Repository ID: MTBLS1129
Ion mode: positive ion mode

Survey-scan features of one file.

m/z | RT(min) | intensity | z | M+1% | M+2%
296.069 | 0.35 | 4.5e5 | 1 | 6 | 5
201.933 | 0.35 | 4.6e4 | - | - | -
175.119 | 0.35 | 1.5e6 | 1 | 6 | -
104.106 | 0.35 | 1.5e6 | 1 | 4 | -
222.031 | 0.35 | 1.0e5 | - | - | -
156.076 | 0.35 | 7.3e4 | - | - | -
158.092 | 0.35 | 6.3e4 | - | - | -
110.070 | 0.35 | 5.5e4 | 1 | 5 | -
184.074 | 0.36 | 1.0e6 | 1 | 4 | 1
259.114 | 0.36 | 8.3e4 | - | - | -
291.132 | 0.36 | 8.0e4 | - | - | -
258.275 | 0.36 | 6.9e4 | - | - | -
162.113 | 0.36 | 6.3e5 | 1 | 5 | 1
130.050 | 0.36 | 2.8e5 | 1 | 4 | -
159.076 | 0.36 | 1.2e5 | 1 | 6 | -
148.060 | 0.36 | 8.2e4 | 1 | 6 | -
98.984 | 0.37 | 1.9e5 | - | - | -
118.086 | 0.37 | 1.2e5 | 1 | 4 | -
132.077 | 0.37 | 1.5e6 | 1 | 3 | -
203.150 | 0.37 | 1.1e6 | 1 | 7 | -
90.053 | 0.38 | 6.4e4 | - | - | -
348.072 | 0.38 | 4.7e4 | 1 | 8 | -
134.118 | 0.38 | 3.8e5 | 1 | 5 | -
116.071 | 0.38 | 2.1e5 | 1 | 4 | -
102.091 | 0.38 | 4.7e4 | 1 | 5 | -
144.103 | 0.39 | 1.5e5 | - | - | -
371.114 | 0.40 | 8.2e4 | 1 | 13 | -
282.122 | 0.40 | 5.2e4 | - | - | -
160.134 | 0.40 | 4.6e4 | 1 | 8 | -
247.141 | 0.40 | 6.1e4 | - | - | -
204.125 | 0.41 | 7.5e5 | 1 | 6 | -
177.957 | 0.44 | 1.3e5 | 1 | 2 | -
84.960 | 0.52 | 8.4e5 | - | - | -
298.045 | 0.52 | 9.2e4 | - | - | -
279.097 | 0.52 | 5.8e4 | - | - | -
196.989 | 0.54 | 4.2e4 | - | - | -
113.036 | 0.54 | 3.7e5 | - | - | -
371.114 | 0.54 | 9.0e4 | 1 | 12 | 4
241.013 | 0.54 | 7.4e4 | - | - | -
263.008 | 0.54 | 6.0e4 | - | - | -
169.037 | 0.55 | 2.1e5 | - | - | -
174.994 | 0.55 | 1.3e5 | 1 | 4 | -
219.020 | 0.56 | 1.5e5 | 1 | 5 | -
204.125 | 0.56 | 7.4e5 | 1 | 7 | 1
123.058 | 0.57 | 7.8e5 | 1 | 5 | -
150.059 | 0.57 | 8.7e4 | 1 | 5 | -
133.033 | 0.58 | 2.3e5 | 1 | 5 | 3
137.049 | 0.60 | 3.7e6 | 1 | 11 | -
159.030 | 0.60 | 1.8e5 | - | - | -
119.036 | 0.60 | 1.2e5 | - | - | -
137.318 | 0.60 | 1.1e5 | - | - | -
247.141 | 0.60 | 8.7e4 | - | - | -
110.036 | 0.60 | 4.7e4 | - | - | -
220.999 | 0.60 | 1.6e5 | 1 | 7 | 1
282.122 | 0.66 | 2.8e5 | 1 | 11 | 1
150.077 | 0.66 | 8.0e4 | 1 | 7 | -
153.041 | 0.68 | 1.9e6 | 1 | 4 | -
136.016 | 0.68 | 9.6e4 | - | - | -
348.072 | 0.68 | 8.2e4 | 1 | 9 | -
236.995 | 0.68 | 7.3e4 | - | - | -
110.036 | 0.68 | 5.3e4 | - | - | -
130.050 | 0.68 | 5.2e4 | - | - | -
248.152 | 0.73 | 6.1e4 | - | - | -
202.180 | 0.76 | 5.7e4 | 1 | 11 | -
113.036 | 0.81 | 5.0e4 | - | - | -
152.057 | 0.83 | 4.1e4 | - | - | -
329.031 | 0.84 | 1.1e5 | - | - | -
267.059 | 0.85 | 2.8e5 | 1 | 8 | -
91.056 | 0.86 | 6.9e4 | 1 | 7 | -
136.078 | 0.86 | 6.6e5 | - | - | -
165.057 | 0.86 | 4.4e5 | 1 | 8 | 1
182.082 | 0.86 | 3.6e5 | 1 | 8 | 1
123.044 | 0.86 | 2.4e5 | 1 | 6 | -
119.051 | 0.86 | 2.3e5 | 1 | 6 | -
147.044 | 0.86 | 1.8e5 | 1 | 7 | 1
95.051 | 0.86 | 6.3e4 | 1 | 6 | -
266.033 | 0.87 | 4.9e4 | - | - | -
216.056 | 1.00 | 7.9e4 | 1 | 8 | -
86.098 | 1.00 | 5.5e4 | 1 | 6 | -
432.237 | 1.00 | 4.2e4 | 1 | 17 | 3
132.102 | 1.00 | 1.1e5 | 1 | 6 | -
214.919 | 1.02 | 9.1e5 | 1 | 4 | -
84.960 | 1.02 | 8.5e5 | - | - | -
232.929 | 1.02 | 8.7e4 | - | - | -
298.043 | 1.02 | 8.7e4 | - | - | -
279.095 | 1.02 | 5.7e4 | - | - | -
268.103 | 1.26 | 4.2e4 | 1 | 11 | -
307.045 | 1.48 | 6.5e4 | 1 | 10 | 7
137.047 | 1.48 | 1.7e5 | 1 | 5 | -
291.070 | 1.48 | 1.6e5 | 1 | 10 | 1
214.919 | 1.52 | 8.7e5 | 1 | 4 | -
84.960 | 1.52 | 8.5e5 | 1 | 1 | -
186.924 | 1.52 | 1.9e5 | - | - | -
238.886 | 1.52 | 9.2e4 | - | - | -
298.044 | 1.52 | 8.8e4 | 1 | 15 | -
232.929 | 1.52 | 8.0e4 | - | - | -
214.091 | 1.53 | 6.8e4 | 1 | 11 | -
143.998 | 1.72 | 1.1e5 | - | - | -
188.066 | 1.78 | 4.7e4 | 1 | 8 | -
192.066 | 1.83 | 7.1e4 | 1 | 10 | -
125.987 | 1.85 | 1.3e5 | - | - | -
153.041 | 1.88 | 2.0e5 | 1 | 5 | -
307.066 | 1.88 | 8.4e4 | 1 | 9 | 2
120.083 | 1.90 | 3.1e6 | 1 | 12 | -
166.086 | 1.90 | 6.1e5 | 1 | 8 | 1
250.038 | 1.90 | 7.7e4 | - | - | -
369.111 | 1.90 | 7.6e4 | 1 | 16 | -
120.336 | 1.90 | 6.8e4 | - | - | -
149.060 | 1.90 | 4.7e4 | 1 | 9 | -
103.055 | 1.91 | 7.7e5 | 1 | 6 | -
95.050 | 1.91 | 9.0e4 | 1 | 5 | -
118.066 | 1.91 | 8.7e4 | - | - | -
320.096 | 1.93 | 5.4e5 | 1 | 9 | -
617.203 | 1.94 | 2.1e5 | 1 | 19 | 3
336.071 | 1.94 | 8.3e4 | 1 | 10 | 7
488.235 | 1.97 | 4.6e4 | 1 | 18 | 3
305.087 | 1.98 | 7.9e4 | 1 | 10 | -
320.097 | 1.99 | 1.1e5 | - | - | -
214.919 | 2.02 | 9.2e5 | 1 | 3 | -
84.960 | 2.02 | 8.7e5 | - | - | -
186.924 | 2.02 | 1.8e5 | - | - | -
344.879 | 2.02 | 1.6e5 | - | - | -
232.929 | 2.02 | 8.8e4 | - | - | -
326.146 | 2.04 | 7.6e4 | 1 | 12 | -
194.104 | 2.04 | 5.7e4 | 1 | 9 | -
143.996 | 2.04 | 8.2e4 | - | - | -
172.073 | 2.10 | 1.2e6 | 1 | 5 | -
128.046 | 2.10 | 2.6e5 | - | - | -
220.117 | 2.11 | 6.3e4 | 1 | 9 | -
217.104 | 2.11 | 3.5e5 | 1 | 6 | 1
230.141 | 2.13 | 1.0e5 | 1 | 11 | -
334.113 | 2.13 | 1.3e5 | 1 | 12 | 2
180.087 | 2.13 | 6.3e4 | 1 | 7 | -
384.116 | 2.14 | 6.9e4 | 1 | 13 | -
297.169 | 2.22 | 4.2e4 | 2 | 30 | -
232.154 | 2.23 | 5.0e4 | 1 | 15 | -
365.213 | 2.23 | 7.8e4 | 2 | 32 | -
296.136 | 2.27 | 4.5e4 | - | - | -
485.357 | 2.33 | 4.5e4 | 1 | 24 | 4
188.071 | 2.34 | 2.5e6 | 1 | 11 | 1
146.060 | 2.34 | 4.5e5 | 1 | 7 | -
144.081 | 2.34 | 2.3e5 | 1 | 8 | -
118.065 | 2.34 | 2.2e5 | 1 | 6 | -
205.097 | 2.34 | 1.1e5 | 1 | 10 | -
170.060 | 2.34 | 8.6e4 | 1 | 10 | -
159.092 | 2.34 | 6.0e4 | - | - | -
143.073 | 2.34 | 5.4e4 | - | - | -
188.318 | 2.34 | 5.3e4 | - | - | -
117.057 | 2.34 | 4.9e4 | - | - | -
132.081 | 2.34 | 4.4e4 | 1 | 11 | -
115.054 | 2.34 | 4.3e4 | 1 | 12 | -
143.996 | 2.38 | 6.9e4 | 1 | 4 | -
305.157 | 2.44 | 7.6e4 | 1 | 11 | -
155.155 | 2.45 | 4.4e4 | 1 | 10 | -
125.987 | 2.46 | 1.8e5 | 1 | 3 | -
214.919 | 2.52 | 1.1e6 | 1 | 4 | -
84.960 | 2.52 | 9.5e5 | - | - | -
186.924 | 2.52 | 2.2e5 | - | - | -
469.126 | 2.52 | 9.3e4 | - | - | -
510.585 | 2.53 | 1.3e5 | 3 | 80 | -
349.182 | 2.56 | 5.9e4 | 1 | 13 | -
792.076 | 2.60 | 4.5e4 | - | - | -
709.937 | 2.61 | 4.8e5 | 1 | 1 | -
710.078 | 2.61 | 4.8e5 | - | - | -
710.220 | 2.61 | 3.3e5 | - | - | -
709.795 | 2.61 | 3.2e5 | 1 | 4 | -
828.091 | 2.61 | 3.1e5 | 1 | 3 | -
827.926 | 2.61 | 2.1e5 | 3 | 144 | -
710.362 | 2.61 | 2.0e5 | - | - | -
828.421 | 2.61 | 1.9e5 | - | - | -
621.450 | 2.61 | 1.1e5 | - | - | -
621.318 | 2.61 | 1.1e5 | - | - | -
709.653 | 2.61 | 9.7e4 | - | - | -
710.504 | 2.61 | 9.7e4 | - | - | -
621.573 | 2.61 | 9.0e4 | - | - | -
621.195 | 2.61 | 7.9e4 | 2 | 63 | -
827.756 | 2.61 | 6.8e4 | 1 | 84 | -
679.067 | 2.61 | 6.7e4 | - | - | -
993.504 | 2.61 | 6.0e4 | 1 | 10 | -
679.211 | 2.61 | 5.8e4 | - | - | -
993.704 | 2.61 | 5.7e4 | 1 | 5 | -
834.413 | 2.61 | 5.1e4 | 1 | 5 | -
993.304 | 2.61 | 4.2e4 | 1 | 28 | -
678.928 | 2.61 | 4.2e4 | - | - | -
679.355 | 2.61 | 4.2e4 | - | - | -
993.905 | 2.61 | 4.1e4 | - | - | -
710.646 | 2.61 | 4.1e4 | - | - | -
621.323 | 2.61 | 8.9e4 | - | - | -
316.212 | 2.62 | 2.3e5 | 1 | 14 | 1
758.976 | 2.71 | 7.5e4 | - | - | -
758.776 | 2.71 | 7.1e4 | 1 | 9 | -
759.170 | 2.71 | 5.3e4 | 1 | 3 | -
599.389 | 2.76 | 4.4e4 | 1 | 28 | 6
565.606 | 2.87 | 9.2e4 | 3 | 96 | -
393.200 | 2.88 | 7.5e4 | 2 | 42 | -
393.452 | 2.88 | 6.9e4 | - | - | -
97.992 | 2.98 | 4.7e4 | - | - | -
214.919 | 3.02 | 1.0e6 | - | - | -
84.960 | 3.02 | 8.4e5 | - | - | -
186.924 | 3.02 | 1.9e5 | - | - | -
232.929 | 3.02 | 9.8e4 | - | - | -
298.044 | 3.02 | 5.5e4 | - | - | -
279.095 | 3.02 | 4.9e4 | - | - | -
239.088 | 3.15 | 5.0e4 | - | - | -
182.191 | 3.17 | 8.0e5 | 1 | 9 | 1
286.227 | 3.21 | 4.2e4 | 2 | 30 | -
430.243 | 3.22 | 5.1e4 | 1 | 20 | 4
185.114 | 3.33 | 5.1e4 | 1 | 8 | -
830.460 | 3.39 | 6.2e4 | - | - | -
830.354 | 3.39 | 6.1e4 | - | - | -
922.507 | 3.39 | 5.1e4 | - | - | -
922.619 | 3.39 | 4.8e4 | - | - | -
754.961 | 3.40 | 5.6e4 | - | - | -
329.185 | 3.47 | 4.2e4 | 1 | 16 | -
214.919 | 3.52 | 1.0e6 | 1 | 4 | -
84.960 | 3.52 | 8.1e5 | - | - | -
186.924 | 3.52 | 2.0e5 | - | - | -
344.879 | 3.52 | 1.8e5 | - | - | -
232.930 | 3.52 | 9.7e4 | - | - | -
171.151 | 3.54 | 2.0e5 | 1 | 8 | -
218.212 | 3.55 | 9.0e4 | 1 | 11 | -
233.080 | 3.62 | 1.6e5 | 1 | 9 | -
646.576 | 3.63 | 6.3e4 | 2 | 41 | -
646.325 | 3.63 | 4.3e4 | 2 | 120 | -
761.913 | 3.78 | 1.2e5 | - | - | -
914.096 | 3.78 | 1.1e5 | 1 | 6 | -
914.296 | 3.78 | 9.7e4 | 1 | 3 | -
761.744 | 3.78 | 8.3e4 | 3 | 127 | -
913.891 | 3.78 | 8.1e4 | 1 | 18 | -
762.252 | 3.78 | 7.0e4 | - | - | -
914.495 | 3.78 | 6.1e4 | - | - | -
214.919 | 4.01 | 9.3e5 | 1 | 4 | -
84.960 | 4.01 | 7.8e5 | - | - | -
344.879 | 4.01 | 1.7e5 | - | - | -
232.930 | 4.01 | 8.6e4 | - | - | -
656.805 | 4.10 | 4.1e4 | - | - | -
665.611 | 4.11 | 4.5e4 | - | - | -
572.356 | 4.13 | 4.4e4 | 3 | 52 | -
587.036 | 4.13 | 4.5e4 | 2 | 38 | -
594.372 | 4.14 | 4.1e4 | 3 | 70 | -
601.711 | 4.15 | 4.8e4 | - | - | -
609.045 | 4.15 | 4.1e4 | - | - | -
623.717 | 4.16 | 4.3e4 | - | - | -
246.244 | 4.27 | 1.4e5 | 1 | 13 | -
187.127 | 4.28 | 2.3e5 | 1 | 9 | 3
435.167 | 4.28 | 2.1e5 | 1 | 16 | 49
261.110 | 4.32 | 5.0e4 | - | - | -
199.182 | 4.35 | 7.5e4 | 1 | 10 | -
412.285 | 4.38 | 4.6e5 | 1 | 21 | -
430.297 | 4.38 | 3.3e5 | 1 | 23 | 3
252.636 | 4.38 | 1.7e5 | 2 | 25 | -
504.263 | 4.38 | 1.4e5 | 1 | 22 | 4
488.295 | 4.38 | 1.2e5 | 1 | 24 | 5
261.110 | 4.40 | 1.2e5 | 1 | 12 | -
214.919 | 4.51 | 9.3e5 | 1 | 4 | -
84.960 | 4.51 | 8.1e5 | - | - | -
158.154 | 4.66 | 1.2e5 | 1 | 8 | -
355.263 | 4.83 | 7.7e4 | 1 | 21 | 3
274.273 | 4.90 | 4.2e5 | 1 | 13 | 1
414.301 | 4.91 | 4.4e5 | 1 | 21 | 3
488.267 | 4.91 | 5.4e4 | 1 | 24 | -
472.300 | 4.91 | 4.9e4 | 1 | 24 | -
230.246 | 4.92 | 4.3e4 | 1 | 13 | -
290.271 | 4.95 | 1.0e5 | 1 | 15 | -
214.919 | 5.01 | 9.1e5 | 1 | 4 | -
84.960 | 5.01 | 7.8e5 | - | - | -
186.924 | 5.01 | 1.7e5 | - | - | -
232.929 | 5.01 | 8.3e4 | - | - | -
279.096 | 5.01 | 5.3e4 | - | - | -
414.299 | 5.02 | 1.4e5 | 1 | 22 | 3
200.237 | 5.06 | 9.3e4 | 1 | 12 | -
491.229 | 5.11 | 1.1e5 | 1 | 21 | 53
215.158 | 5.11 | 8.1e4 | 1 | 11 | -
242.285 | 5.12 | 1.9e5 | 1 | 14 | -
214.252 | 5.16 | 6.1e4 | - | - | -
228.270 | 5.21 | 4.7e4 | - | - | -
387.323 | 5.33 | 5.0e4 | 1 | 19 | 3
459.245 | 5.45 | 6.9e5 | 1 | 19 | 2
475.221 | 5.45 | 1.6e5 | 1 | 19 | 7
413.337 | 5.49 | 6.2e4 | 1 | 22 | 3
468.310 | 5.50 | 1.6e5 | 1 | 18 | 2
214.919 | 5.51 | 8.8e5 | 1 | 4 | -
84.959 | 5.51 | 7.4e5 | - | - | -
232.929 | 5.51 | 8.2e4 | - | - | -
279.096 | 5.51 | 5.2e4 | 1 | 19 | -
354.284 | 5.62 | 1.0e5 | 1 | 14 | 2
359.239 | 5.62 | 6.3e4 | 1 | 15 | 3
337.105 | 5.62 | 2.4e5 | 1 | 14 | 2
468.310 | 5.63 | 2.5e6 | 1 | 19 | 2
253.633 | 5.63 | 3.6e5 | 2 | 19 | -
490.290 | 5.63 | 3.3e5 | 1 | 17 | 3
104.106 | 5.63 | 1.3e5 | 1 | 4 | -
468.531 | 5.63 | 1.1e5 | 1 | 14 | -
552.262 | 5.63 | 8.2e4 | 1 | 23 | -
487.282 | 5.63 | 4.8e4 | 2 | 46 | -
262.637 | 5.63 | 4.3e4 | - | - | -
468.699 | 5.63 | 4.2e4 | - | - | -
494.323 | 5.69 | 1.1e5 | 1 | 19 | 3
282.281 | 5.72 | 4.7e5 | 1 | 15 | 2
300.289 | 5.72 | 4.4e4 | 1 | 18 | -
289.143 | 5.74 | 1.1e5 | 1 | 12 | 2
416.337 | 5.76 | 5.1e4 | 1 | 20 | 3
452.278 | 5.78 | 5.4e4 | 1 | 18 | -
266.641 | 5.80 | 2.9e5 | - | - | -
516.307 | 5.80 | 2.0e5 | 1 | 19 | 3
494.326 | 5.81 | 1.9e6 | 1 | 19 | 2
494.549 | 5.81 | 8.3e4 | 1 | 14 | -
267.139 | 5.81 | 6.4e4 | - | - | -
578.275 | 5.81 | 5.2e4 | 1 | 26 | 5
304.297 | 5.82 | 4.2e4 | 1 | 20 | -
482.322 | 5.83 | 6.9e4 | 1 | 20 | 4
299.219 | 5.85 | 1.1e5 | 1 | 13 | 3
520.341 | 5.91 | 1.4e5 | 1 | 21 | 4
482.326 | 5.96 | 7.0e5 | 1 | 17 | 2
260.638 | 5.96 | 8.5e4 | 2 | 26 | -
504.307 | 5.96 | 5.0e4 | 1 | 20 | 4
568.339 | 5.99 | 9.9e4 | 1 | 26 | -
478.294 | 6.00 | 1.3e5 | 1 | 20 | -
214.919 | 6.01 | 8.7e5 | - | - | -
84.960 | 6.01 | 7.2e5 | - | - | -
344.879 | 6.01 | 1.6e5 | - | - | -
520.341 | 6.02 | 2.4e6 | 1 | 20 | 3
542.322 | 6.02 | 3.7e5 | 1 | 21 | -
544.337 | 6.02 | 1.7e5 | 1 | 23 | -
520.571 | 6.02 | 9.6e4 | 1 | 17 | -
280.150 | 6.02 | 8.6e4 | 2 | 19 | -
604.293 | 6.02 | 6.9e4 | 1 | 23 | 6
104.106 | 6.03 | 1.3e5 | 1 | 4 | -
436.282 | 6.04 | 4.9e4 | 1 | 19 | 4
424.283 | 6.12 | 1.4e5 | 1 | 16 | 2
468.345 | 6.12 | 4.4e4 | 1 | 22 | -
196.171 | 6.13 | 1.1e5 | - | - | -
508.341 | 6.13 | 1.4e5 | 1 | 21 | 3
454.292 | 6.15 | 1.3e5 | 1 | 19 | 2
313.275 | 6.15 | 1.0e5 | 1 | 18 | 2
462.298 | 6.17 | 5.9e4 | 1 | 21 | 3
496.342 | 6.17 | 3.5e6 | 1 | 32 | 3
518.322 | 6.17 | 1.4e6 | 1 | 19 | -
267.648 | 6.17 | 6.5e5 | 2 | 21 | -
496.567 | 6.17 | 2.3e5 | 1 | 21 | -
580.292 | 6.17 | 1.4e5 | 1 | 24 | 4
515.316 | 6.17 | 1.4e5 | 2 | 47 | -
184.074 | 6.17 | 1.1e5 | - | - | -
496.745 | 6.17 | 8.6e4 | 1 | 28 | -
534.295 | 6.17 | 8.1e4 | 1 | 19 | 8
518.555 | 6.17 | 6.1e4 | 1 | 5 | -
496.855 | 6.17 | 5.7e4 | 1 | 51 | -
309.625 | 6.17 | 5.0e4 | 2 | 28 | -
240.099 | 6.17 | 4.3e4 | - | - | -
478.329 | 6.17 | 4.1e4 | - | - | -
603.298 | 6.17 | 4.1e4 | 1 | 24 | -
478.321 | 6.24 | 1.2e5 | 1 | 28 | 13
269.210 | 6.26 | 1.1e5 | 1 | 11 | 1
752.515 | 6.27 | 1.2e5 | 1 | 32 | 8
546.355 | 6.27 | 1.1e5 | 1 | 23 | 4
568.337 | 6.27 | 5.1e4 | 1 | 25 | 5
492.240 | 6.27 | 1.3e5 | 1 | 15 | -
476.274 | 6.28 | 2.6e5 | 1 | 17 | -
246.623 | 6.28 | 2.1e5 | 2 | 20 | -
708.488 | 6.28 | 1.9e5 | 1 | 31 | 6
449.198 | 6.28 | 1.0e5 | 1 | 16 | 3
473.268 | 6.28 | 7.5e4 | 2 | 41 | -
454.679 | 6.28 | 5.0e4 | 1 | 24 | -
454.295 | 6.28 | 2.7e6 | 1 | 19 | 2
436.282 | 6.28 | 2.8e5 | 1 | 18 | 2
454.509 | 6.28 | 1.3e5 | 1 | 13 | -
494.290 | 6.29 | 3.7e5 | 2 | 45 | -
313.275 | 6.29 | 1.5e5 | 1 | 18 | 2
713.442 | 6.29 | 5.0e4 | 1 | 33 | 7
496.347 | 6.29 | 7.7e6 | - | - | -
664.462 | 6.29 | 1.9e5 | 1 | 29 | 5
987.568 | 6.29 | 1.2e5 | 1 | 44 | -
669.418 | 6.30 | 7.5e4 | 1 | 28 | 6
280.170 | 6.31 | 5.7e4 | 2 | 39 | -
497.347 | 6.31 | 5.9e6 | 1 | 29 | 4
496.739 | 6.31 | 4.8e5 | - | - | -
496.969 | 6.31 | 1.1e5 | - | - | -
500.856 | 6.31 | 4.7e4 | - | - | -
499.581 | 6.31 | 4.2e4 | - | - | -
991.673 | 6.32 | 4.5e6 | 1 | 59 | 16
518.322 | 6.32 | 2.7e6 | 1 | 19 | 2
496.567 | 6.32 | 2.4e6 | 1 | 20 | -
515.317 | 6.32 | 2.4e6 | 2 | 53 | -
267.648 | 6.32 | 2.0e6 | 2 | 23 | -
599.439 | 6.32 | 1.9e6 | 1 | 23 | 3
762.981 | 6.32 | 1.2e6 | 2 | 71 | -
496.854 | 6.32 | 6.8e5 | - | - | -
478.330 | 6.32 | 6.6e5 | 1 | 19 | -
497.858 | 6.32 | 4.5e5 | - | - | -
497.963 | 6.32 | 3.7e5 | - | - | -
497.749 | 6.32 | 3.6e5 | - | - | -
507.326 | 6.32 | 2.4e5 | 2 | 56 | -
991.989 | 6.32 | 2.3e5 | 1 | 30 | 16
498.109 | 6.32 | 1.7e5 | - | - | -
459.250 | 6.32 | 1.5e5 | 1 | 16 | 2
754.992 | 6.32 | 1.1e5 | 2 | 95 | -
515.545 | 6.32 | 9.6e4 | - | - | -
499.206 | 6.32 | 9.3e4 | - | - | -
992.117 | 6.32 | 8.5e4 | - | - | -
184.074 | 6.32 | 8.1e4 | - | - | -
